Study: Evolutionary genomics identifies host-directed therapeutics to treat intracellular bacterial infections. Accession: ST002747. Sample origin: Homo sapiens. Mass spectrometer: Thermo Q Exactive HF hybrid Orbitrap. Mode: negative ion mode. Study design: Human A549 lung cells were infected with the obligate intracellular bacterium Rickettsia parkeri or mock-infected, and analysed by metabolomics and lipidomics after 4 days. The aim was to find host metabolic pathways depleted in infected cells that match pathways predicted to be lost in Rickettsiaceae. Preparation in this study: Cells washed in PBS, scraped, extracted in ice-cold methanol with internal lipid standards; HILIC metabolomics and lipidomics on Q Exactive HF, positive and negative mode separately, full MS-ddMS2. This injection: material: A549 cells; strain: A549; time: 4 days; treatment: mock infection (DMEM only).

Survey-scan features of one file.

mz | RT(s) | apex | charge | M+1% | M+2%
61.9882 | 305 | 9.4e5 | - | - | -
187.8610 | 305 | 4.5e5 | - | - | -
189.8580 | 305 | 2.5e5 | - | - | -
199.8050 | 305 | 1.4e5 | - | - | -
170.8708 | 305 | 1.1e5 | - | - | -
214.8785 | 306 | 1.4e5 | - | - | -
136.8630 | 306 | 1.4e5 | - | - | -
212.8814 | 306 | 1.9e5 | - | - | -
229.0484 | 307 | 2.1e5 | - | - | -
90.9879 | 307 | 2.4e5 | - | - | -
91.0065 | 307 | 1.9e5 | - | - | -
162.0230 | 307 | 1.4e5 | - | - | -
126.9050 | 309 | 9.8e5 | - | - | -
126.9050 | 310 | 1.0e6 | - | - | -
566.3468 | 310 | 1.0e6 | - | - | -
186.0716 | 310 | 1.3e5 | - | - | -
280.1401 | 310 | 1.1e5 | - | - | -
524.3360 | 311 | 2.4e5 | 1 | 40 | -
294.0283 | 311 | 1.0e5 | - | - | -
184.0745 | 311 | 4.7e5 | - | - | -
253.1041 | 311 | 1.7e5 | 1 | 12 | -
336.0390 | 311 | 1.2e5 | 1 | 16 | -
278.1245 | 311 | 1.2e6 | 1 | 12 | -
239.0773 | 311 | 1.1e6 | 1 | 8 | -
154.9961 | 311 | 3.3e5 | - | - | -
281.0878 | 311 | 3.2e5 | - | - | -
567.3502 | 311 | 2.9e5 | - | - | -
226.0852 | 311 | 2.8e5 | - | - | -
241.1194 | 311 | 1.8e5 | - | - | -
228.0823 | 312 | 1.1e5 | - | - | -
91.0193 | 313 | 2.4e5 | - | - | -
194.1519 | 313 | 1.0e5 | - | - | -
464.3148 | 314 | 2.4e5 | - | - | -
747.5668 | 314 | 8.8e5 | 1 | 45 | 13
197.0067 | 315 | 2.8e5 | - | - | -
462.2992 | 315 | 1.5e5 | 1 | 29 | -
322.1143 | 315 | 1.1e5 | - | - | -
538.3153 | 316 | 7.0e5 | 1 | 29 | -
91.0204 | 316 | 1.7e5 | - | - | -
248.5817 | 316 | 1.3e5 | - | - | -
568.3624 | 318 | 6.4e5 | 1 | 27 | 5
248.0800 | 318 | 4.2e5 | - | - | -
231.0447 | 318 | 2.0e5 | - | - | -
264.9208 | 318 | 1.2e5 | - | - | -
573.3906 | 318 | 9.5e5 | 1 | 32 | 7
566.3467 | 318 | 6.9e5 | 1 | 29 | -
500.2786 | 318 | 2.4e5 | 1 | 30 | -
497.1676 | 318 | 2.3e5 | 1 | 30 | -
214.8784 | 318 | 1.6e5 | - | - | -
227.9367 | 318 | 1.4e5 | - | - | -
274.1119 | 318 | 1.1e5 | - | - | -
294.0321 | 318 | 1.1e5 | - | - | -
274.9496 | 318 | 2.3e5 | - | - | -
88.0121 | 319 | 6.4e5 | - | - | -
212.8814 | 319 | 2.6e5 | - | - | -
105.0192 | 319 | 1.1e5 | - | - | -
232.9390 | 320 | 3.5e5 | - | - | -
119.0349 | 320 | 1.4e5 | - | - | -
222.9102 | 320 | 1.4e5 | - | - | -
126.9049 | 320 | 9.4e5 | - | - | -
478.2941 | 320 | 2.3e5 | - | - | -
229.0288 | 320 | 1.4e5 | - | - | -
188.9840 | 320 | 1.1e5 | - | - | -
512.2994 | 320 | 1.6e5 | 1 | 28 | -
582.3417 | 321 | 2.8e5 | 1 | 36 | -
530.3025 | 322 | 1.7e5 | - | - | -
554.3829 | 322 | 1.1e5 | 1 | 32 | -
267.1117 | 322 | 1.1e5 | - | - | -
552.3675 | 322 | 2.6e5 | 1 | 32 | -
277.1404 | 322 | 2.6e5 | - | - | -
684.3671 | 323 | 1.1e5 | 1 | 38 | -
277.0499 | 323 | 3.7e5 | - | - | -
299.0318 | 323 | 1.8e5 | - | - | -
61.9882 | 323 | 1.1e6 | - | - | -
330.9700 | 324 | 1.1e5 | - | - | -
189.0788 | 324 | 1.7e5 | - | - | -
188.9860 | 325 | 3.4e5 | 1 | 6 | 11
189.0440 | 325 | 1.9e5 | - | - | -
526.3516 | 325 | 1.4e6 | 1 | 27 | 6
381.0702 | 325 | 4.0e5 | - | - | -
190.0324 | 325 | 1.6e5 | - | - | -
450.2628 | 325 | 1.5e5 | 1 | 33 | -
61.9882 | 326 | 1.2e6 | - | - | -
126.9049 | 326 | 8.5e5 | - | - | -
143.0461 | 326 | 7.0e5 | - | - | -
380.0788 | 326 | 6.4e5 | - | - | -
227.0075 | 326 | 5.7e5 | 1 | 9 | -
303.0268 | 326 | 5.5e5 | - | - | -
287.0107 | 326 | 2.3e5 | - | - | -
156.0495 | 326 | 2.0e5 | - | - | -
111.0563 | 327 | 4.2e5 | - | - | -
401.0569 | 327 | 2.9e5 | 1 | 15 | -
278.9298 | 327 | 1.8e5 | - | - | -
252.0296 | 328 | 9.0e5 | 1 | 6 | -
480.3099 | 328 | 8.4e5 | 1 | 31 | -
512.2994 | 328 | 3.2e5 | - | - | -
313.8989 | 328 | 2.7e5 | - | - | -
91.0193 | 328 | 2.5e5 | - | - | -
568.3624 | 328 | 2.2e5 | 1 | 29 | -
315.8957 | 328 | 1.9e5 | - | - | -
329.9620 | 328 | 1.7e5 | - | - | -
349.8756 | 328 | 1.0e5 | - | - | -
478.2941 | 329 | 4.1e5 | 1 | 24 | -
288.9588 | 329 | 3.7e5 | - | - | -
257.0214 | 329 | 2.7e5 | - | - | -
314.9068 | 329 | 2.4e5 | - | - | -
573.3909 | 329 | 2.0e5 | 1 | 36 | -
485.3381 | 329 | 1.9e5 | 1 | 27 | -
566.3467 | 329 | 1.7e5 | 1 | 35 | -
432.9946 | 329 | 1.4e5 | - | - | -
274.0117 | 329 | 1.2e5 | - | - | -
189.0838 | 329 | 2.4e5 | - | - | -
316.9039 | 329 | 1.8e5 | - | - | -
116.9285 | 330 | 4.5e5 | - | - | -
246.9926 | 330 | 2.1e5 | - | - | -
341.0673 | 330 | 6.2e5 | - | - | -
540.3311 | 332 | 6.1e5 | 1 | 26 | 7
452.2785 | 332 | 3.6e5 | - | - | -
197.8078 | 332 | 3.3e5 | - | - | -
195.8108 | 332 | 3.0e5 | - | - | -
189.8579 | 333 | 3.5e5 | - | - | -
199.8050 | 333 | 1.5e5 | - | - | -
311.1402 | 334 | 2.5e5 | 1 | 23 | -
497.1676 | 334 | 1.7e5 | 1 | 31 | -
61.9882 | 335 | 1.1e6 | - | - | -
164.8360 | 335 | 6.5e5 | - | - | -
187.8610 | 335 | 5.6e5 | - | - | -
255.8222 | 335 | 3.9e5 | - | - | -
134.8651 | 335 | 3.5e5 | - | - | -
526.3515 | 335 | 3.2e5 | 1 | 30 | -
248.0800 | 335 | 2.7e5 | 2 | 33 | -
464.3147 | 335 | 1.9e5 | 1 | 31 | -
158.8466 | 335 | 1.4e5 | - | - | -
170.8707 | 335 | 1.2e5 | - | - | -
96.9696 | 335 | 4.1e5 | - | - | -
126.9050 | 336 | 8.0e5 | - | - | -
257.8192 | 336 | 3.6e5 | - | - | -
214.0218 | 336 | 3.4e5 | - | - | -
438.2993 | 336 | 2.7e5 | 1 | 27 | -
265.0190 | 336 | 2.5e5 | - | - | -
259.8161 | 336 | 1.3e5 | - | - | -
152.0233 | 336 | 1.2e5 | - | - | -
810.5299 | 336 | 1.2e5 | 1 | 43 | -
116.9285 | 336 | 5.0e5 | - | - | -
152.0294 | 336 | 4.2e5 | - | - | -
180.8996 | 336 | 1.5e5 | - | - | -
151.0603 | 336 | 1.2e5 | - | - | -
150.9906 | 337 | 1.1e5 | - | - | -
61.9882 | 338 | 1.1e6 | - | - | -
436.2834 | 338 | 5.2e5 | 1 | 30 | -
424.1550 | 338 | 1.4e5 | - | - | -
460.1317 | 338 | 1.3e5 | 1 | 27 | 35
344.0670 | 338 | 1.2e5 | - | - | -
91.0198 | 338 | 2.4e5 | - | - | -
90.9873 | 339 | 2.2e5 | - | - | -
885.5507 | 339 | 6.1e5 | 1 | 52 | -
883.5353 | 339 | 2.5e5 | 1 | 45 | -
349.0129 | 340 | 1.1e5 | - | - | -
61.9882 | 340 | 1.1e6 | - | - | -
277.1558 | 340 | 5.6e5 | 1 | 13 | -
758.4987 | 341 | 2.0e5 | - | - | -
228.0103 | 341 | 1.2e5 | - | - | -
61.9883 | 341 | 9.9e5 | - | - | -
114.0560 | 341 | 3.2e5 | - | - | -
255.0294 | 341 | 2.4e5 | - | - | -
385.0746 | 341 | 1.2e5 | - | - | -
421.1862 | 341 | 1.2e5 | - | - | -
252.0878 | 342 | 2.0e5 | - | - | -
385.2093 | 342 | 1.4e5 | 1 | 28 | -
306.0267 | 342 | 1.2e5 | - | - | -
859.5350 | 342 | 2.3e5 | 1 | 51 | -
857.5195 | 342 | 1.4e5 | - | - | -
334.1621 | 343 | 1.4e5 | - | - | -
480.3099 | 343 | 4.6e5 | 1 | 27 | -
732.4831 | 343 | 3.3e5 | 1 | 42 | 12
478.2942 | 344 | 1.3e5 | 1 | 28 | -
104.0176 | 345 | 7.8e5 | - | - | -
151.9845 | 345 | 6.9e5 | 1 | 4 | 10
810.5302 | 345 | 2.3e5 | 1 | 50 | -
861.5499 | 345 | 1.9e5 | - | - | -
61.9882 | 345 | 1.2e6 | - | - | -
833.5197 | 346 | 2.0e5 | - | - | -
812.5449 | 346 | 1.5e5 | 1 | 56 | -
61.9883 | 346 | 1.0e6 | - | - | -
187.0183 | 346 | 1.0e5 | - | - | -
786.5299 | 347 | 5.8e5 | 1 | 49 | -
311.1402 | 347 | 3.0e5 | 1 | 22 | -
452.2785 | 347 | 2.4e5 | 1 | 26 | -
784.5143 | 347 | 1.3e5 | 1 | 52 | -
191.0197 | 347 | 1.1e5 | - | - | -
834.5245 | 347 | 1.1e5 | 1 | 63 | -
788.5455 | 347 | 7.5e5 | 1 | 46 | 12
885.5509 | 349 | 1.3e6 | 1 | 45 | -
760.5143 | 349 | 9.7e5 | 1 | 44 | 11
758.4987 | 349 | 2.0e5 | 1 | 46 | -
887.5658 | 349 | 1.2e6 | 1 | 49 | -
883.5354 | 349 | 2.6e5 | 1 | 54 | -
438.2992 | 349 | 1.3e5 | 1 | 30 | -
889.5759 | 350 | 1.8e5 | - | - | -
732.4832 | 350 | 3.8e5 | 1 | 40 | 12
